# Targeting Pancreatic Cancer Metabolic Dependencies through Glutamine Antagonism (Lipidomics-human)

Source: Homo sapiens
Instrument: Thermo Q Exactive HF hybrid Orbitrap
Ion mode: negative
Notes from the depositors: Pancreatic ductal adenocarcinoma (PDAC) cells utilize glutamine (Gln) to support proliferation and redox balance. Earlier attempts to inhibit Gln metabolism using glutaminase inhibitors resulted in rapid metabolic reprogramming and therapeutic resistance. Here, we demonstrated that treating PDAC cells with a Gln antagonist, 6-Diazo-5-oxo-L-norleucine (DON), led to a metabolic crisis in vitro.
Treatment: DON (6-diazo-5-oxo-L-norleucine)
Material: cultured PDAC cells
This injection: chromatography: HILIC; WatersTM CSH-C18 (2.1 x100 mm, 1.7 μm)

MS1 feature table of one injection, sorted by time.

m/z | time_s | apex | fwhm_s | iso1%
170.7924 | 620 | 3.9e5 | 23 | -
172.7894 | 620 | 3.3e5 | 8 | -
106.0397 | 620 | 2.1e5 | 5 | -
174.7863 | 620 | 1.6e5 | 8 | -
209.9332 | 620 | 1.5e5 | 17 | -
82.9529 | 622 | 2.2e6 | 11 | -
194.9050 | 622 | 9.2e5 | 8 | 5
84.9499 | 622 | 6.9e5 | 7 | -
170.8322 | 623 | 2.6e7 | 32 | 3
134.8934 | 623 | 1.7e7 | 31 | -
168.8352 | 623 | 1.7e7 | 32 | -
174.8273 | 623 | 1.0e7 | 15 | -
136.8905 | 623 | 6.3e6 | 31 | -
176.8248 | 623 | 2.2e6 | 8 | -
135.8935 | 623 | 1.8e6 | 28 | -
137.8904 | 623 | 3.8e5 | 15 | 4
175.8273 | 623 | 2.8e5 | 12 | -
195.8099 | 623 | 1.6e5 | 14 | -
132.8989 | 624 | 5.0e5 | 30 | -
197.8071 | 626 | 1.8e5 | 15 | -
211.0004 | 627 | 7.2e5 | 9 | 3
98.9477 | 627 | 7.2e5 | 23 | -
172.7881 | 627 | 2.9e5 | 8 | -
174.7850 | 627 | 1.4e5 | 8 | -
169.8331 | 629 | 1.0e6 | 11 | -
167.8358 | 629 | 7.3e5 | 9 | -
134.8647 | 629 | 2.1e5 | 8 | -
171.8305 | 629 | 2.0e5 | 11 | -
170.8729 | 630 | 2.0e5 | 15 | -
106.0396 | 633 | 1.5e5 | 5 | -
156.9420 | 634 | 1.3e5 | 14 | -
116.9273 | 637 | 2.4e6 | 20 | -
166.0533 | 637 | 3.1e5 | 25 | -
194.9050 | 638 | 9.2e5 | 15 | -
117.9274 | 638 | 1.5e5 | 16 | -
215.0321 | 642 | 4.1e6 | 13 | 4
253.9142 | 642 | 6.7e5 | 10 | 2
251.9172 | 642 | 5.1e5 | 8 | 2
346.0547 | 644 | 1.4e5 | 28 | -
118.0262 | 646 | 2.6e5 | 6 | -
347.0741 | 646 | 2.4e5 | 12 | 12
259.0905 | 648 | 6.3e5 | 13 | 4
174.0075 | 648 | 1.3e5 | 19 | -
118.0497 | 650 | 1.7e7 | 14 | 4
298.1139 | 650 | 3.4e6 | 14 | 7
171.0054 | 650 | 1.7e6 | 14 | -
123.0601 | 650 | 1.3e6 | 13 | -
74.0235 | 650 | 1.1e6 | 14 | -
318.0949 | 650 | 3.4e5 | 12 | 7
430.1552 | 650 | 3.4e5 | 11 | 12
256.0947 | 650 | 2.4e5 | 12 | 5
197.0212 | 650 | 1.7e5 | 12 | -
303.1238 | 650 | 1.3e5 | 14 | 11
72.0079 | 651 | 2.0e5 | 13 | -
118.0267 | 653 | 2.9e5 | 10 | 4
540.0524 | 654 | 5.7e5 | 14 | 11
662.1001 | 654 | 4.8e5 | 14 | 17
292.0153 | 654 | 1.3e5 | 20 | -
165.0183 | 656 | 9.0e6 | 15 | 8
121.0282 | 656 | 4.1e6 | 15 | 5
374.0926 | 656 | 1.5e5 | 37 | -
118.0733 | 658 | 1.3e5 | 19 | -
116.0704 | 659 | 1.7e5 | 5 | -
123.9008 | 661 | 4.6e5 | 62 | -
195.0502 | 661 | 3.3e5 | 20 | 4
125.8985 | 661 | 1.4e5 | 9 | -
88.0392 | 663 | 1.7e6 | 17 | 2
92.0462 | 665 | 1.8e5 | 12 | -
106.0396 | 665 | 1.3e5 | 5 | -
172.9569 | 666 | 6.8e5 | 18 | -
154.9463 | 667 | 2.3e5 | 14 | -
179.0551 | 668 | 4.1e5 | 12 | 2
101.0231 | 668 | 2.5e5 | 13 | -
125.8985 | 668 | 1.6e5 | 9 | -
85.0282 | 668 | 1.5e5 | 16 | -
71.0126 | 670 | 5.4e5 | 18 | -
89.0232 | 670 | 4.5e5 | 18 | -
367.1046 | 671 | 7.0e5 | 10 | 7
113.0231 | 671 | 7.0e5 | 17 | 2
188.0555 | 672 | 9.4e5 | 13 | 3
161.0445 | 672 | 8.6e5 | 13 | 2
108.0111 | 674 | 1.8e5 | 10 | -
116.0704 | 674 | 1.7e5 | 32 | -
436.1118 | 676 | 8.0e5 | 10 | 10
123.9810 | 676 | 5.2e5 | 8 | 2
124.0061 | 678 | 2.7e7 | 15 | 1
271.0034 | 678 | 6.7e5 | 10 | -
79.9561 | 678 | 6.1e5 | 11 | -
124.0314 | 681 | 4.8e5 | 10 | -
145.0607 | 682 | 5.0e6 | 14 | 2
124.0312 | 682 | 4.3e5 | 15 | -
127.0499 | 682 | 3.4e5 | 11 | -
431.0901 | 683 | 1.3e6 | 11 | 8
367.9886 | 685 | 3.4e5 | 26 | -
146.0119 | 687 | 3.6e5 | 6 | -
306.0761 | 689 | 2.7e7 | 21 | 11
328.0573 | 689 | 3.3e5 | 26 | -
272.0878 | 690 | 3.3e5 | 18 | 10
305.9815 | 690 | 3.1e5 | 12 | -
128.0084 | 690 | 1.8e5 | 7 | -
369.9854 | 691 | 2.1e5 | 21 | -
168.0267 | 693 | 7.5e5 | 15 | 5
306.1707 | 693 | 3.0e5 | 12 | -
152.5334 | 693 | 1.4e5 | 22 | -
308.0813 | 693 | 1.3e5 | 25 | 12
146.0446 | 694 | 6.4e7 | 15 | 5
128.0340 | 694 | 9.9e6 | 15 | 3
102.0547 | 694 | 6.3e6 | 15 | 1
152.0585 | 694 | 2.7e6 | 12 | -
305.9772 | 694 | 2.6e5 | 15 | 10
121.5157 | 694 | 1.8e5 | 17 | -
103.0578 | 694 | 1.6e5 | 10 | -
77.7665 | 694 | 1.4e5 | 5 | -
174.0805 | 696 | 1.2e6 | 13 | 7
315.0800 | 696 | 4.4e5 | 11 | 13
202.0024 | 696 | 3.9e5 | 17 | -
331.0450 | 696 | 2.0e5 | 14 | 18
173.9984 | 697 | 1.4e6 | 7 | 7
146.0123 | 697 | 1.1e6 | 10 | 4
121.4702 | 697 | 1.9e5 | 11 | -
128.0074 | 697 | 1.8e5 | 14 | -
156.0290 | 699 | 3.7e5 | 16 | -
175.0371 | 699 | 1.3e5 | 17 | -
174.0397 | 700 | 8.6e7 | 17 | 7
130.0497 | 700 | 4.4e6 | 17 | 2
112.0390 | 700 | 2.0e5 | 14 | -
77.7669 | 700 | 1.6e5 | 10 | -
121.4713 | 700 | 1.5e5 | 17 | -
77.7443 | 700 | 1.4e5 | 17 | -
114.0183 | 701 | 1.8e6 | 16 | 2
173.9993 | 701 | 1.2e6 | 13 | 8
115.0024 | 701 | 2.1e5 | 15 | -
121.4716 | 701 | 1.6e5 | 6 | -
244.0582 | 704 | 3.1e5 | 17 | 5
174.0819 | 706 | 1.3e6 | 13 | -
182.0578 | 706 | 9.9e5 | 20 | -
343.0898 | 706 | 1.9e5 | 11 | 9
272.0532 | 706 | 1.3e5 | 12 | -
96.9683 | 707 | 1.5e6 | 24 | -
78.9578 | 707 | 1.1e6 | 23 | -
231.0612 | 707 | 1.5e5 | 13 | 8
76.9689 | 708 | 1.1e6 | 515 | -
116.9273 | 708 | 1.3e5 | 12 | -
132.0565 | 711 | 3.4e5 | 9 | -
154.0111 | 711 | 1.5e5 | 11 | -
88.0392 | 712 | 2.1e6 | 28 | 2
115.0023 | 712 | 2.5e5 | 9 | -
132.0290 | 715 | 1.7e7 | 15 | 4
137.0394 | 715 | 5.0e6 | 14 | -
92.0462 | 715 | 4.6e5 | 14 | -
214.0479 | 720 | 3.5e6 | 13 | 3
132.0023 | 720 | 1.7e5 | 6 | -
154.0611 | 721 | 3.4e6 | 26 | 2
163.0724 | 721 | 1.8e6 | 20 | -
74.0235 | 721 | 8.7e5 | 14 | -
104.0340 | 724 | 4.4e6 | 14 | 1
108.0411 | 725 | 6.0e5 | 11 | -
78.9578 | 729 | 7.0e5 | 18 | -
323.0276 | 729 | 2.4e5 | 16 | 10
606.0727 | 729 | 1.4e5 | 14 | 18
313.0440 | 730 | 1.3e7 | 18 | 8
391.0208 | 730 | 5.9e5 | 13 | 6
123.9008 | 730 | 2.8e5 | 92 | -
210.0278 | 730 | 1.3e5 | 13 | -
147.0287 | 733 | 5.4e5 | 12 | 2
117.0180 | 733 | 1.7e5 | 9 | -
313.1423 | 734 | 1.4e5 | 9 | 9
335.0252 | 735 | 2.1e5 | 21 | 7
258.0377 | 735 | 2.1e5 | 12 | 5
95.9789 | 751 | 1.7e5 | 85 | -
145.0131 | 754 | 5.4e5 | 12 | 2
101.0232 | 754 | 3.0e5 | 15 | -
194.9051 | 755 | 1.5e6 | 71 | -
195.9051 | 758 | 1.5e5 | 53 | -
172.9570 | 764 | 1.2e6 | 127 | -
154.9463 | 764 | 5.5e5 | 120 | -
117.9274 | 764 | 1.3e5 | 54 | 17
116.9273 | 765 | 1.6e6 | 99 | -
333.0591 | 773 | 1.9e6 | 13 | 6
133.0131 | 783 | 6.6e6 | 22 | 4
115.0025 | 783 | 6.7e5 | 18 | 1
222.9141 | 787 | 1.3e5 | 39 | -
156.9421 | 789 | 4.6e5 | 51 | -
565.0469 | 800 | 1.0e6 | 13 | 11
179.0115 | 800 | 3.1e5 | 13 | -
221.0595 | 801 | 6.1e5 | 17 | 5
241.0110 | 801 | 2.1e5 | 13 | 4
179.0974 | 801 | 2.0e5 | 6 | -
359.1190 | 803 | 8.5e5 | 11 | 7
215.0320 | 803 | 3.6e5 | 11 | 3
201.0373 | 803 | 3.6e5 | 14 | 3
367.1042 | 803 | 2.7e5 | 10 | 10
283.0290 | 803 | 2.6e5 | 11 | 4
221.0114 | 803 | 1.3e5 | 15 | 6
179.0552 | 804 | 1.9e7 | 14 | 7
161.0445 | 804 | 1.4e6 | 14 | 2
235.0131 | 804 | 6.7e5 | 14 | 3
87.0075 | 804 | 2.1e5 | 14 | -
303.0830 | 829 | 2.5e5 | 11 | 6
285.0724 | 830 | 1.7e5 | 11 | 6
156.9422 | 836 | 5.2e5 | 60 | -
166.0534 | 841 | 1.7e5 | 132 | -
164.9386 | 843 | 1.3e5 | 47 | -
222.9143 | 846 | 1.7e5 | 44 | -
236.0229 | 862 | 2.8e5 | 15 | 4
611.1443 | 868 | 8.6e5 | 14 | 14
305.0685 | 868 | 5.1e5 | 14 | -
88.9868 | 881 | 1.3e5 | 16 | -
252.9141 | 882 | 3.7e5 | 6 | -
174.9364 | 886 | 1.8e6 | 18 | -
96.9415 | 886 | 1.2e6 | 14 | -
196.8844 | 886 | 2.9e5 | 16 | -
79.9561 | 886 | 2.1e5 | 7 | -
194.9745 | 886 | 2.0e5 | 15 | -
118.9407 | 888 | 7.0e5 | 25 | -
96.9588 | 889 | 6.6e7 | 14 | 0
194.9266 | 889 | 1.8e7 | 12 | 0
330.8407 | 889 | 4.4e5 | 12 | -
259.8385 | 889 | 3.7e5 | 12 | -
97.9580 | 889 | 3.5e5 | 14 | -
232.8734 | 889 | 2.0e5 | 16 | -
236.8827 | 889 | 1.4e5 | 11 | -
450.7894 | 889 | 1.3e5 | 12 | -
176.9162 | 889 | 1.3e5 | 9 | -
216.9087 | 890 | 1.3e6 | 18 | -
152.9165 | 890 | 7.4e5 | 26 | -
96.9763 | 892 | 1.3e6 | 5 | -
96.9418 | 893 | 1.2e6 | 4 | -
96.9758 | 893 | 1.1e6 | 14 | -
96.9413 | 894 | 4.2e5 | 8 | -
173.0082 | 896 | 8.0e5 | 13 | 2
129.0181 | 896 | 5.2e5 | 13 | -
85.0282 | 896 | 2.2e5 | 12 | -
252.9141 | 897 | 3.3e5 | 5 | -
191.0188 | 898 | 1.3e5 | 7 | -
194.9052 | 900 | 9.2e5 | 331 | -
192.9097 | 901 | 1.4e5 | 18 | -
191.0191 | 935 | 1.9e5 | 60 | 4
166.0535 | 947 | 1.4e5 | 574 | -
579.0257 | 966 | 1.6e5 | 14 | 14
96.9684 | 990 | 1.7e5 | 404 | -
302.0514 | 1027 | 2.3e5 | 14 | 6
320.0620 | 1028 | 2.3e5 | 13 | 8
190.9181 | 1135 | 1.4e5 | 479 | -
329.0296 | 1156 | 1.3e5 | 13 | 11
238.8913 | 1160 | 4.6e5 | 19 | -
145.0972 | 1164 | 7.4e5 | 28 | -
172.9571 | 1164 | 6.6e5 | 352 | -
153.1115 | 1164 | 4.1e5 | 25 | -
154.9464 | 1164 | 2.6e5 | 40 | -
318.8574 | 1189 | 1.5e5 | 18 | -
173.1036 | 1223 | 5.1e5 | 23 | 2
183.1119 | 1227 | 9.6e5 | 26 | -
138.0923 | 1227 | 1.5e5 | 19 | -
90.9702 | 1332 | 2.8e6 | 781 | -
164.9386 | 1357 | 2.6e5 | 482 | -
256.8900 | 1357 | 1.7e5 | 500 | -
94.9917 | 1469 | 7.5e5 | 192 | -
162.9205 | 1475 | 1.5e5 | 19 | -
222.9141 | 1478 | 7.6e5 | 47 | -
162.9958 | 1482 | 5.5e5 | 8 | -
162.9973 | 1487 | 8.6e5 | 7 | -
228.8695 | 1487 | 6.8e5 | 17 | -
328.8782 | 1487 | 4.0e5 | 33 | -
334.7866 | 1487 | 2.6e5 | 18 | -
272.9209 | 1487 | 2.2e5 | 26 | -
401.0153 | 1487 | 1.5e5 | 16 | -
121.4861 | 1487 | 1.3e5 | 7 | -
121.4649 | 1488 | 2.2e5 | 8 | -
718.7584 | 1488 | 1.5e5 | 18 | -
270.9277 | 1488 | 1.3e5 | 20 | -
77.7286 | 1488 | 1.3e5 | 6 | -
140.9769 | 1490 | 3.5e6 | 38 | -
145.9822 | 1490 | 6.9e5 | 23 | -
311.8906 | 1490 | 3.1e5 | 21 | -
144.9740 | 1490 | 2.7e5 | 22 | -
121.4643 | 1490 | 2.4e5 | 9 | -
434.8417 | 1490 | 1.9e5 | 26 | -
190.9540 | 1490 | 1.7e5 | 23 | -
121.4868 | 1490 | 1.7e5 | 13 | -
238.9121 | 1490 | 1.5e5 | 18 | -
77.7398 | 1490 | 1.4e5 | 10 | -
258.9085 | 1490 | 1.4e5 | 20 | -
82.9734 | 1490 | 1.3e5 | 23 | -
122.9663 | 1491 | 2.5e7 | 27 | 1
166.9563 | 1491 | 3.6e6 | 27 | 1
206.9491 | 1491 | 2.0e6 | 31 | -
312.9133 | 1491 | 8.4e5 | 21 | -
314.8991 | 1491 | 5.3e5 | 16 | 5
364.8723 | 1491 | 2.5e5 | 19 | -
121.5089 | 1491 | 2.4e5 | 12 | -
368.3823 | 1491 | 2.3e5 | 16 | 63
77.7631 | 1491 | 2.0e5 | 9 | -
368.8702 | 1491 | 1.4e5 | 23 | -
162.9590 | 1492 | 6.3e7 | 24 | 1
228.9312 | 1492 | 4.6e7 | 23 | 2
334.8957 | 1492 | 2.2e7 | 21 | 2
400.8673 | 1492 | 1.8e7 | 18 | 3
294.9031 | 1492 | 1.7e7 | 21 | 2
268.9239 | 1492 | 1.6e7 | 22 | 1
440.8597 | 1492 | 6.1e6 | 18 | 3
347.8852 | 1492 | 4.7e6 | 16 | 2
367.8813 | 1492 | 4.0e6 | 15 | 4
506.8306 | 1492 | 2.1e6 | 16 | -
612.7944 | 1492 | 1.2e6 | 16 | 7
202.9517 | 1492 | 1.1e6 | 22 | -
546.8228 | 1492 | 1.0e6 | 16 | 8
824.7224 | 1492 | 2.7e5 | 16 | 12
348.3860 | 1492 | 2.7e5 | 16 | 30
77.7404 | 1492 | 2.2e5 | 12 | -
453.8489 | 1492 | 2.0e5 | 16 | -
77.7628 | 1492 | 1.9e5 | 23 | -
394.8495 | 1492 | 1.7e5 | 27 | -
401.3678 | 1492 | 1.6e5 | 18 | -
579.8083 | 1492 | 1.4e5 | 17 | -
256.9259 | 1492 | 1.3e5 | 20 | -
295.4043 | 1492 | 1.3e5 | 14 | -
188.9384 | 1494 | 1.9e7 | 24 | 1
100.9843 | 1494 | 4.6e6 | 33 | 1
80.0105 | 1494 | 8.8e5 | 33 | -
96.9869 | 1494 | 7.5e5 | 29 | -
184.9671 | 1494 | 6.1e5 | 43 | -
344.8762 | 1494 | 3.2e5 | 21 | 7
121.4657 | 1494 | 2.2e5 | 5 | -
397.8578 | 1494 | 1.6e5 | 20 | 15
348.8863 | 1494 | 1.6e5 | 13 | -
121.4873 | 1494 | 1.5e5 | 12 | -
122.9904 | 1495 | 5.3e5 | 14 | -
291.8943 | 1495 | 3.8e5 | 22 | -
480.8514 | 1495 | 2.9e5 | 15 | -
121.5099 | 1495 | 2.4e5 | 6 | -
400.7244 | 1495 | 2.0e5 | 18 | -
559.8118 | 1495 | 1.7e5 | 15 | -
450.8397 | 1495 | 1.4e5 | 17 | -
417.8545 | 1495 | 1.4e5 | 23 | -
485.9483 | 1495 | 1.3e5 | 9 | -
230.9350 | 1496 | 4.0e5 | 22 | -
122.9423 | 1496 | 3.8e5 | 26 | -
164.9632 | 1496 | 3.0e5 | 23 | -
336.8993 | 1496 | 2.4e5 | 18 | -
77.7405 | 1496 | 1.9e5 | 9 | -
121.4662 | 1496 | 1.8e5 | 6 | -
121.4880 | 1496 | 1.7e5 | 8 | -
121.5079 | 1498 | 1.5e5 | 8 | -
262.9067 | 1500 | 6.2e5 | 39 | -
228.8677 | 1500 | 5.3e5 | 16 | -
188.9839 | 1500 | 2.0e5 | 16 | -
400.7203 | 1500 | 1.4e5 | 18 | -
162.9974 | 1503 | 6.6e5 | 13 | -
196.9348 | 1504 | 3.1e5 | 46 | -
228.9922 | 1506 | 1.9e5 | 5 | -
156.9420 | 1509 | 1.5e6 | 29 | -
162.9223 | 1509 | 2.7e5 | 4 | -
162.9970 | 1510 | 2.7e5 | 8 | -
116.9273 | 1524 | 3.9e5 | 25 | -
194.9052 | 1526 | 1.4e5 | 17 | -
244.9052 | 1530 | 1.5e5 | 14 | -
204.9126 | 1533 | 2.4e5 | 17 | -
220.8866 | 1549 | 7.6e5 | 30 | 1
138.9403 | 1549 | 5.7e5 | 31 | 2
276.8529 | 1549 | 1.8e5 | 30 | 2
236.8606 | 1551 | 1.5e6 | 20 | 1
160.9483 | 1551 | 8.2e5 | 27 | 1
254.8622 | 1551 | 2.6e5 | 27 | 2
292.8269 | 1551 | 1.8e5 | 18 | -
172.9161 | 1552 | 9.0e5 | 35 | 1
198.9045 | 1552 | 4.0e5 | 18 | 1
139.9744 | 1552 | 4.0e5 | 23 | -
74.9666 | 1552 | 1.3e5 | 21 | -
116.9583 | 1553 | 3.5e6 | 28 | 0
72.9685 | 1553 | 1.8e6 | 28 | -
95.9844 | 1553 | 1.5e6 | 28 | -
154.9144 | 1553 | 7.9e5 | 20 | -
238.8586 | 1555 | 2.3e5 | 17 | 2
166.0535 | 1573 | 1.4e5 | 173 | -
238.8882 | 1577 | 1.5e5 | 26 | -
114.9366 | 1685 | 1.3e5 | 6 | -
114.9366 | 1716 | 1.4e5 | 26 | -
114.9366 | 1739 | 1.4e5 | 12 | -
114.9366 | 1760 | 1.6e5 | 33 | -
114.9366 | 1789 | 1.7e5 | 15 | -
